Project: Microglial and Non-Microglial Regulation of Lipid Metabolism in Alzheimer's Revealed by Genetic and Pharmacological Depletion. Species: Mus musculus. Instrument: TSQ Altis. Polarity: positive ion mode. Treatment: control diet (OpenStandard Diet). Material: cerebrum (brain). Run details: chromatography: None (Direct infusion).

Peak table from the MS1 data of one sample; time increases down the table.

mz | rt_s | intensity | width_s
899.3 | 4 | 4.3e5 | 8
585.3 | 5 | 4.3e5 | 22
668.4 | 6 | 3.2e5 | 33
730.3 | 7 | 7.0e5 | 7
604.6 | 8 | 3.5e5 | 8
948.7 | 8 | 3.4e5 | 27
627.4 | 10 | 4.0e5 | 37
870.0 | 11 | 4.0e5 | 9
677.2 | 12 | 4.0e5 | 9
719.3 | 13 | 4.5e5 | 13
583.3 | 14 | 4.5e5 | 16
601.7 | 14 | 4.5e5 | 26
667.1 | 14 | 3.4e5 | 13
954.3 | 14 | 3.2e5 | 7
716.0 | 14 | 3.2e5 | 8
662.2 | 15 | 3.3e5 | 8
860.4 | 15 | 3.3e5 | 10
945.8 | 15 | 3.2e5 | 17
647.3 | 16 | 3.6e5 | 15
612.9 | 18 | 3.5e5 | 6
703.1 | 18 | 3.4e5 | 12
569.7 | 19 | 3.5e5 | 9
632.1 | 19 | 3.5e5 | 10
508.5 | 20 | 6.9e5 | 12
853.3 | 20 | 3.6e5 | 8
687.1 | 21 | 3.6e5 | 29
986.4 | 21 | 3.3e5 | 7
687.8 | 22 | 3.5e5 | 19
748.8 | 24 | 1.1e6 | 7
902.8 | 24 | 3.3e5 | 25
618.7 | 25 | 3.7e5 | 14
603.6 | 26 | 4.8e5 | 5
970.4 | 26 | 3.7e5 | 30
930.0 | 26 | 3.3e5 | 20
610.2 | 26 | 3.3e5 | 22
667.4 | 27 | 3.9e5 | 371
593.4 | 27 | 3.8e5 | 37
537.7 | 28 | 4.7e5 | 9
690.1 | 28 | 3.5e5 | 17
685.6 | 28 | 3.2e5 | 19
735.1 | 29 | 7.7e5 | 8
605.3 | 29 | 4.2e5 | 20
615.4 | 29 | 4.2e5 | 305
882.5 | 29 | 4.0e5 | 25
550.9 | 29 | 3.2e5 | 20
599.6 | 30 | 3.8e5 | 10
896.7 | 30 | 3.5e5 | 21
943.5 | 30 | 3.2e5 | 29
505.3 | 30 | 3.2e5 | 14
751.3 | 31 | 6.4e5 | 9
864.3 | 31 | 3.6e5 | 27
730.3 | 32 | 7.0e5 | 4
616.9 | 32 | 4.0e5 | 18
728.0 | 32 | 3.8e5 | 4
677.7 | 32 | 3.5e5 | 8
630.5 | 32 | 3.3e5 | 303
941.6 | 33 | 3.6e5 | 26
898.4 | 33 | 3.5e5 | 23
536.3 | 34 | 3.4e5 | 33
876.4 | 34 | 3.2e5 | 37
719.5 | 35 | 4.6e5 | 28
657.8 | 35 | 3.6e5 | 10
997.8 | 35 | 3.2e5 | 279
689.3 | 36 | 4.3e5 | 33
870.1 | 36 | 3.5e5 | 16
946.0 | 36 | 3.4e5 | 6
595.5 | 37 | 7.6e5 | 32
913.5 | 37 | 5.4e5 | 9
826.2 | 37 | 4.0e5 | 11
824.2 | 38 | 4.4e5 | 13
745.3 | 38 | 3.9e5 | 16
659.4 | 38 | 3.9e5 | 272
866.8 | 38 | 3.3e5 | 22
651.4 | 39 | 5.7e5 | 13
605.5 | 39 | 3.9e5 | 25
748.6 | 40 | 1.1e6 | 8
537.3 | 40 | 9.3e5 | 29
596.0 | 40 | 5.6e5 | 8
566.2 | 40 | 5.3e5 | 22
914.1 | 40 | 4.0e5 | 11
702.4 | 40 | 3.5e5 | 5
553.2 | 40 | 3.3e5 | 37
599.4 | 41 | 3.7e5 | 8
542.9 | 41 | 3.7e5 | 10
546.3 | 41 | 3.5e5 | 28
661.7 | 42 | 3.8e5 | 16
942.6 | 44 | 3.4e5 | 291
878.3 | 44 | 3.3e5 | 20
859.9 | 44 | 3.2e5 | 21
749.9 | 45 | 7.4e5 | 14
895.8 | 45 | 3.3e5 | 267
900.9 | 45 | 3.3e5 | 7
615.8 | 45 | 3.2e5 | 16
629.5 | 46 | 5.0e5 | 269
689.1 | 46 | 4.0e5 | 271
687.4 | 47 | 4.0e5 | 8
928.7 | 47 | 3.2e5 | 301
574.0 | 47 | 3.2e5 | 13
643.6 | 48 | 3.9e5 | 27
654.1 | 49 | 5.6e5 | 7
593.1 | 49 | 3.3e5 | 18
902.2 | 49 | 3.2e5 | 263
508.5 | 50 | 7.5e5 | 9
885.5 | 50 | 4.0e5 | 17
897.1 | 50 | 3.6e5 | 20
566.6 | 51 | 6.7e5 | 23
729.6 | 51 | 4.1e5 | 271
871.0 | 51 | 3.5e5 | 11
598.7 | 51 | 3.5e5 | 18
533.3 | 51 | 3.2e5 | 37
720.5 | 52 | 3.9e5 | 266
558.7 | 52 | 3.3e5 | 20
870.3 | 53 | 3.6e5 | 14
894.4 | 53 | 3.5e5 | 16
690.7 | 54 | 3.8e5 | 252
865.2 | 54 | 3.4e5 | 18
545.5 | 55 | 5.2e5 | 11
617.5 | 55 | 3.6e5 | 254
749.1 | 56 | 9.8e5 | 12
717.6 | 56 | 4.5e5 | 274
651.5 | 56 | 4.5e5 | 327
826.9 | 56 | 3.7e5 | 7
508.1 | 57 | 6.5e5 | 7
711.9 | 57 | 5.7e5 | 247
968.8 | 57 | 4.0e5 | 285
716.7 | 57 | 3.8e5 | 261
929.9 | 57 | 3.2e5 | 259
730.3 | 58 | 6.9e5 | 253
677.4 | 58 | 3.3e5 | 247
908.6 | 58 | 3.3e5 | 303
991.7 | 58 | 3.2e5 | 286
970.3 | 58 | 3.2e5 | 255
719.5 | 59 | 4.8e5 | 262
864.6 | 305 | 4.0e5 | 284
894.6 | 305 | 3.7e5 | 364
896.8 | 305 | 4.3e5 | 271
890.5 | 306 | 3.3e5 | 287
711.0 | 307 | 6.1e5 | 6
677.3 | 307 | 3.2e5 | 15
745.0 | 309 | 3.3e5 | 6
750.7 | 311 | 8.9e5 | 5
721.2 | 311 | 3.4e5 | 7
873.9 | 311 | 3.2e5 | 21
864.6 | 313 | 5.2e5 | 71
876.6 | 313 | 4.5e5 | 284
745.6 | 313 | 4.0e5 | 11
749.3 | 314 | 1.1e6 | 318
914.4 | 316 | 4.5e5 | 5
704.7 | 316 | 4.0e5 | 7
688.9 | 316 | 3.5e5 | 18
879.6 | 316 | 3.2e5 | 55
932.1 | 317 | 3.6e5 | 6
730.3 | 317 | 4.7e5 | 8
688.5 | 317 | 4.2e5 | 42
970.4 | 317 | 3.5e5 | 5
912.9 | 317 | 3.3e5 | 18
716.3 | 317 | 3.3e5 | 266
721.5 | 318 | 4.0e5 | 43
882.6 | 319 | 4.8e5 | 273
901.6 | 319 | 3.2e5 | 287
674.9 | 321 | 5.6e5 | 5
889.6 | 321 | 3.5e5 | 319
923.4 | 321 | 3.2e5 | 34
673.1 | 323 | 1.0e6 | 345
750.1 | 323 | 6.9e5 | 8
899.6 | 323 | 6.2e5 | 325
920.8 | 323 | 3.8e5 | 10
906.6 | 323 | 3.4e5 | 287
986.6 | 323 | 3.2e5 | 7
661.3 | 324 | 3.7e5 | 12
891.6 | 324 | 3.6e5 | 282
910.6 | 324 | 3.4e5 | 273
731.6 | 325 | 6.1e5 | 56
727.7 | 325 | 3.9e5 | 16
896.5 | 326 | 4.9e5 | 26
972.4 | 327 | 3.2e5 | 276
719.9 | 329 | 3.7e5 | 23
781.6 | 329 | 1.5e6 | 64
712.0 | 329 | 4.7e5 | 6
853.7 | 329 | 4.2e5 | 5
898.0 | 329 | 3.7e5 | 8
604.5 | 329 | 3.4e5 | 329
908.5 | 331 | 3.7e5 | 49
912.6 | 332 | 3.8e5 | 309
904.5 | 332 | 3.4e5 | 64
902.6 | 333 | 3.9e5 | 60
970.2 | 333 | 3.7e5 | 13
895.6 | 333 | 3.2e5 | 13
750.5 | 333 | 9.5e5 | 281
893.6 | 333 | 3.3e5 | 51
749.0 | 334 | 8.9e5 | 6
621.3 | 334 | 3.9e5 | 25
930.6 | 334 | 3.6e5 | 43
633.5 | 335 | 3.5e5 | 42
745.2 | 336 | 3.9e5 | 6
924.7 | 336 | 3.4e5 | 47
904.8 | 337 | 3.7e5 | 10
976.6 | 337 | 3.4e5 | 22
867.6 | 337 | 3.3e5 | 22
826.9 | 337 | 4.3e5 | 7
716.5 | 337 | 4.0e5 | 34
970.4 | 338 | 3.8e5 | 47
687.3 | 339 | 3.6e5 | 18
892.6 | 339 | 3.5e5 | 49
717.3 | 340 | 3.5e5 | 34
705.4 | 340 | 3.4e5 | 38
744.7 | 341 | 3.8e5 | 22
856.6 | 341 | 5.9e5 | 357
728.0 | 341 | 3.6e5 | 6
882.6 | 342 | 4.8e5 | 49
632.6 | 342 | 3.8e5 | 75
972.7 | 342 | 3.6e5 | 28
910.8 | 342 | 3.3e5 | 13
750.4 | 343 | 9.3e5 | 42
823.6 | 343 | 5.9e5 | 42
687.7 | 343 | 3.8e5 | 317
946.0 | 343 | 3.2e5 | 18
688.3 | 343 | 3.2e5 | 24
691.1 | 344 | 4.2e5 | 12
718.7 | 344 | 3.2e5 | 35
890.5 | 345 | 3.7e5 | 45
826.5 | 345 | 6.9e5 | 311
653.9 | 345 | 5.3e5 | 13
603.5 | 345 | 4.4e5 | 42
897.9 | 345 | 3.8e5 | 11
913.5 | 345 | 3.5e5 | 14
880.6 | 346 | 3.7e5 | 310
885.9 | 346 | 3.6e5 | 19
875.6 | 346 | 3.3e5 | 68
949.7 | 346 | 3.3e5 | 28
689.0 | 347 | 3.3e5 | 5
731.0 | 348 | 5.3e5 | 8
750.8 | 348 | 4.8e5 | 5
719.5 | 348 | 3.8e5 | 41
826.2 | 349 | 6.0e5 | 7
876.7 | 349 | 4.6e5 | 42
873.5 | 349 | 3.3e5 | 50
823.6 | 349 | 6.1e5 | 32
895.8 | 349 | 3.5e5 | 8
982.6 | 349 | 3.2e5 | 322
863.6 | 350 | 5.1e5 | 349
941.5 | 351 | 3.3e5 | 28
969.1 | 351 | 3.2e5 | 30
870.6 | 352 | 5.6e5 | 30
883.9 | 352 | 3.5e5 | 4
948.4 | 352 | 3.5e5 | 50
691.4 | 353 | 4.1e5 | 47
895.4 | 354 | 4.2e5 | 29
744.4 | 354 | 4.1e5 | 14
946.7 | 354 | 3.6e5 | 47
885.5 | 354 | 3.6e5 | 13
972.7 | 355 | 3.2e5 | 16
827.6 | 356 | 5.6e5 | 325
732.8 | 356 | 4.8e5 | 10
745.5 | 356 | 4.5e5 | 66
886.6 | 356 | 4.0e5 | 57
688.0 | 356 | 3.6e5 | 10
846.6 | 357 | 6.8e5 | 47
674.8 | 357 | 5.6e5 | 9
844.1 | 357 | 5.5e5 | 7
718.4 | 357 | 3.9e5 | 39
874.6 | 357 | 3.7e5 | 328
925.6 | 357 | 3.3e5 | 26
857.6 | 358 | 4.3e5 | 343
868.6 | 358 | 5.1e5 | 44
750.8 | 358 | 4.3e5 | 6
699.5 | 358 | 3.7e5 | 55
709.5 | 359 | 5.5e5 | 60
705.5 | 359 | 3.3e5 | 30
690.4 | 359 | 3.2e5 | 37
746.3 | 360 | 1.0e6 | 12
946.3 | 360 | 3.6e5 | 6
910.5 | 360 | 3.5e5 | 42
690.9 | 360 | 3.3e5 | 18
744.6 | 361 | 4.7e5 | 19
914.2 | 361 | 4.5e5 | 16
716.5 | 361 | 4.0e5 | 20
942.7 | 361 | 3.4e5 | 63
888.6 | 363 | 4.5e5 | 317
865.6 | 363 | 3.8e5 | 51
860.6 | 364 | 9.6e5 | 317
748.9 | 364 | 8.6e5 | 4
880.6 | 364 | 4.1e5 | 20
751.9 | 364 | 3.5e5 | 8
980.6 | 365 | 3.6e5 | 321
943.7 | 365 | 3.6e5 | 49
908.6 | 366 | 3.4e5 | 12
716.2 | 366 | 3.2e5 | 10
687.7 | 366 | 3.5e5 | 18
906.5 | 366 | 3.5e5 | 26
826.1 | 367 | 5.2e5 | 10
631.5 | 367 | 5.1e5 | 52
621.4 | 367 | 3.8e5 | 14
970.8 | 367 | 3.4e5 | 7
974.5 | 367 | 3.2e5 | 26
746.4 | 369 | 1.2e6 | 12
750.7 | 369 | 8.5e5 | 10
885.7 | 369 | 3.8e5 | 22
873.7 | 370 | 3.3e5 | 15
901.7 | 370 | 3.2e5 | 10
722.5 | 370 | 1.0e6 | 35
825.6 | 370 | 4.9e5 | 24
688.8 | 370 | 3.6e5 | 22
723.6 | 371 | 2.1e6 | 66
735.1 | 371 | 8.6e5 | 10
912.6 | 371 | 4.1e5 | 43
896.7 | 371 | 3.8e5 | 14
938.6 | 371 | 3.6e5 | 18
911.5 | 371 | 3.5e5 | 21
897.6 | 372 | 4.7e5 | 61
721.5 | 372 | 4.3e5 | 36
932.9 | 372 | 3.4e5 | 9
920.3 | 372 | 3.3e5 | 7
746.5 | 373 | 1.4e6 | 63
876.5 | 373 | 4.0e5 | 7
944.6 | 373 | 3.9e5 | 22
661.4 | 373 | 3.8e5 | 11
952.4 | 373 | 3.5e5 | 8
669.0 | 373 | 3.5e5 | 8
879.7 | 373 | 3.2e5 | 25
777.7 | 374 | 1.3e6 | 27
751.5 | 374 | 7.0e5 | 18
913.8 | 374 | 6.3e5 | 336
896.4 | 374 | 4.6e5 | 38
895.3 | 374 | 4.1e5 | 6
828.0 | 374 | 4.1e5 | 4
858.8 | 374 | 3.7e5 | 10
937.6 | 374 | 3.5e5 | 51
731.4 | 374 | 5.9e5 | 6
629.7 | 374 | 3.6e5 | 11
651.3 | 374 | 3.4e5 | 6
926.7 | 374 | 3.2e5 | 29
847.2 | 375 | 3.9e5 | 6
890.7 | 375 | 3.8e5 | 30
883.6 | 375 | 3.5e5 | 32
715.4 | 375 | 3.3e5 | 9
728.4 | 376 | 3.9e5 | 10
732.8 | 376 | 3.6e5 | 3
711.7 | 376 | 3.4e5 | 5
601.3 | 378 | 1.2e6 | 2
602.4 | 378 | 1.1e6 | 3
876.5 | 379 | 4.3e5 | 3
874.4 | 379 | 4.1e5 | 3
760.6 | 380 | 3.8e6 | 3
628.3 | 382 | 4.5e5 | 4
810.6 | 382 | 1.0e6 | 3
864.5 | 383 | 3.4e5 | 3
786.6 | 384 | 8.7e5 | 5
781.6 | 384 | 8.0e5 | 3
892.5 | 384 | 3.6e5 | 3
843.6 | 385 | 3.9e5 | 4
674.4 | 386 | 2.5e6 | 3
744.5 | 388 | 3.6e5 | 5
728.4 | 389 | 3.5e5 | 3
652.2 | 390 | 3.2e5 | 2
760.5 | 390 | 4.6e6 | 3
776.5 | 391 | 1.2e6 | 3
844.5 | 392 | 7.1e5 | 3
734.5 | 393 | 3.3e6 | 3
674.4 | 393 | 1.2e6 | 3
752.4 | 394 | 5.7e5 | 7
751.5 | 394 | 3.7e5 | 6
761.6 | 397 | 2.1e6 | 3
674.4 | 398 | 2.9e6 | 4
712.5 | 400 | 6.9e5 | 3
614.3 | 400 | 4.4e5 | 6
896.6 | 400 | 3.8e5 | 3
760.6 | 401 | 4.9e6 | 3
806.6 | 401 | 1.6e6 | 3
726.4 | 401 | 6.5e5 | 3
749.1 | 402 | 3.6e5 | 18
745.5 | 404 | 3.5e5 | 7
674.4 | 405 | 2.0e6 | 3
749.5 | 405 | 6.9e5 | 4
748.0 | 405 | 4.9e5 | 4
760.6 | 406 | 4.1e6 | 3
731.6 | 406 | 4.0e5 | 7
748.5 | 407 | 5.1e5 | 14
725.4 | 408 | 5.3e5 | 3
726.5 | 408 | 4.8e5 | 3
651.4 | 409 | 4.0e5 | 3
744.5 | 409 | 3.7e5 | 6
674.4 | 410 | 7.0e6 | 133
735.5 | 411 | 1.3e6 | 8
641.4 | 411 | 4.3e5 | 4
688.4 | 411 | 3.4e5 | 140
761.6 | 412 | 3.8e6 | 11
624.3 | 412 | 4.5e5 | 4
811.6 | 413 | 9.7e5 | 138
734.5 | 414 | 4.1e6 | 9
760.6 | 414 | 9.3e6 | 10
732.5 | 415 | 5.4e5 | 9
676.4 | 415 | 3.8e5 | 10
810.6 | 416 | 1.7e6 | 136
632.6 | 541 | 4.1e5 | 129
816.6 | 543 | 4.9e6 | 125
812.5 | 543 | 3.9e6 | 127
789.6 | 543 | 3.2e6 | 127
795.6 | 543 | 2.8e6 | 128
814.6 | 543 | 2.7e6 | 125
